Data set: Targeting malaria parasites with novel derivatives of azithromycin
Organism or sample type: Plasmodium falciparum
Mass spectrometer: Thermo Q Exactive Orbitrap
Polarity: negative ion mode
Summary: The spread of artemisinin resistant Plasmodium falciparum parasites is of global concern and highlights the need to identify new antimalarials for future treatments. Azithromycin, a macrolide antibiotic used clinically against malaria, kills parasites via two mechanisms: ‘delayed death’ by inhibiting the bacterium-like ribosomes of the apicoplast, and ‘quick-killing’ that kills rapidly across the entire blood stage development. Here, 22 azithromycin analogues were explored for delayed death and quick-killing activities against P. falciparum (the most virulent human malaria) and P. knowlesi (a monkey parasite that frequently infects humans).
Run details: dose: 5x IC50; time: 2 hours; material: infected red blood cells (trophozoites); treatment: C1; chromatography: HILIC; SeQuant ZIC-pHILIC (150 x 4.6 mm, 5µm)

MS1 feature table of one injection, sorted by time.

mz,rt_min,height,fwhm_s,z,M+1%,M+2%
222.159,27.64,3.5e4,5,-,-,-
239.068,27.64,3.1e4,5,-,-,-
154.088,27.66,8.5e4,27,-,-,-
783.462,27.66,7.2e4,4,-,-,-
115.077,27.66,6.8e4,26,-,-,-
392.299,27.66,6.0e4,8,-,-,-
274.182,27.66,5.8e4,15,-,-,-
129.092,27.66,5.8e4,20,-,-,-
235.121,27.67,2.2e5,17,-,-,-
569.265,27.67,2.1e5,24,-,-,-
227.177,27.67,9.5e4,21,-,-,-
495.293,27.67,9.1e4,20,-,-,-
323.138,27.67,8.8e4,14,-,-,-
695.508,27.67,7.7e4,11,-,-,-
170.119,27.67,6.3e4,6,-,-,-
228.171,27.67,6.3e4,7,-,-,-
797.457,27.67,6.3e4,7,-,-,-
223.134,27.67,3.2e4,8,-,-,-
618.392,27.69,1.5e5,13,1,42,-
250.037,27.69,9.9e4,20,-,-,-
557.292,27.69,7.9e4,22,-,-,-
209.166,27.69,6.5e4,5,-,-,-
292.192,27.71,1.4e5,14,-,-,-
453.299,27.71,1.4e5,9,-,-,-
220.147,27.71,1.3e5,17,-,-,-
246.150,27.71,1.0e5,25,-,-,-
616.371,27.71,3.4e4,9,-,-,-
494.869,27.72,1.4e5,13,-,-,-
168.050,27.72,1.4e5,15,-,-,-
844.556,27.72,8.7e4,11,-,-,-
233.155,27.72,7.8e4,18,-,-,-
239.140,27.72,7.3e4,12,-,-,-
238.145,27.72,4.4e4,7,-,-,-
206.155,27.74,1.3e5,15,-,-,-
570.268,27.74,9.5e4,7,-,-,-
154.099,27.74,7.8e4,10,-,-,-
617.464,27.74,3.9e4,11,-,-,-
171.103,27.74,3.7e4,8,-,-,-
225.191,27.75,1.4e5,21,-,-,-
746.515,27.75,8.4e4,6,-,-,-
